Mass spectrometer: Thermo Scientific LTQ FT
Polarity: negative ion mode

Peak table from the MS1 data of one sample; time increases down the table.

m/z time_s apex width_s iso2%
438.932 2753 6.4e3 343 -
207.060 2760 4.9e3 94 -
1259.631 2763 3.9e3 12 -
1138.532 2765 5.4e3 14 28
314.950 2765 2.5e3 332 -
384.079 2767 1.8e3 232 -
658.042 2769 1.8e3 333 -
162.954 2774 5.4e3 14 -
1214.682 2774 4.0e3 360 -
615.303 2774 4.0e3 14 -
483.224 2774 3.6e3 16 -
681.276 2774 3.2e3 11 -
569.225 2776 8.2e3 16 -
527.251 2778 5.1e3 14 -
525.235 2778 2.0e3 12 -
290.944 2791 2.6e3 778 -
867.298 2791 2.0e3 356 -
783.404 2793 4.0e3 24 -
1319.657 2793 3.6e3 664 -
901.348 2793 1.8e3 316 -
162.954 2795 5.3e3 57 -
615.267 2798 3.8e3 14 -
655.298 2798 2.1e3 9 -
442.926 2808 3.5e3 353 -
416.908 2808 3.0e3 784 -
278.918 2813 2.4e3 794 -
741.300 2820 3.6e3 12 -
422.925 2820 2.4e3 312 -
524.245 2822 1.0e4 12 -
417.094 2822 2.8e3 335 -
1076.499 2827 1.9e3 13 -
657.278 2830 2.1e3 15 -
805.462 2833 2.9e3 12 -
225.062 2835 2.7e3 117 -
571.277 2845 1.9e3 14 -
463.915 2845 1.9e3 296 -
685.242 2850 3.9e3 15 -
639.236 2850 3.1e3 25 -
770.362 2852 2.1e3 15 -
498.051 2852 1.8e3 15 -
354.937 2857 6.9e3 348 -
719.352 2857 2.2e3 27 -
681.298 2879 2.3e3 172 -
719.294 2881 2.2e3 19 -
1137.663 2884 2.5e3 344 -
1322.658 2884 1.9e3 195 -
1213.678 2886 5.5e3 348 -
162.954 2886 5.4e3 123 -
356.934 2890 4.8e3 341 -
598.282 2893 3.0e3 12 -
207.060 2898 5.1e3 105 -
831.311 2898 2.5e3 14 -
951.521 2902 6.3e3 12 16
581.262 2902 2.9e3 14 -
287.953 2902 2.3e3 337 -
478.061 2905 2.7e3 339 -
569.226 2912 3.4e3 15 -
530.899 2915 2.8e3 339 -
613.252 2917 4.5e3 15 -
673.419 2920 4.7e3 12 -
280.983 2920 2.0e3 37 -
590.055 2922 6.4e3 676 -
522.249 2929 5.4e3 13 -
225.062 2942 2.1e3 148 -
571.073 2942 1.9e3 337 -
160.957 2944 7.9e3 42 -
629.003 2957 3.5e3 17 -
552.953 2957 3.4e3 17 -
563.011 2957 2.7e3 15 -
223.484 2957 2.3e3 17 -
711.001 2957 2.2e3 17 -
513.013 2958 1.6e4 19 72
453.042 2958 1.0e4 19 -
401.019 2958 1.0e4 19 -
407.036 2958 9.9e3 19 -
885.458 2958 9.7e3 19 22
1101.392 2958 7.8e3 13 -
734.979 2958 7.6e3 19 -
642.153 2958 4.9e3 17 -
627.006 2958 4.6e3 19 -
495.024 2958 4.0e3 19 -
380.987 2958 3.6e3 21 -
424.986 2958 2.9e3 15 -
446.976 2958 2.6e3 17 -
548.989 2958 2.5e3 17 -
370.958 2958 2.4e3 17 -
317.067 2960 1.5e4 15 -
611.118 2960 1.4e4 13 -
579.107 2960 1.4e4 13 30
605.052 2960 8.5e3 15 -
307.038 2960 8.3e3 17 -
892.240 2960 8.2e3 11 -
657.123 2960 7.8e3 11 -
447.025 2960 7.8e3 19 -
652.198 2960 5.3e3 15 -
565.111 2960 5.2e3 13 -
1371.748 2960 4.4e3 15 56
329.020 2960 3.7e3 17 -
469.007 2960 3.6e3 21 -
712.998 2960 3.5e3 19 -
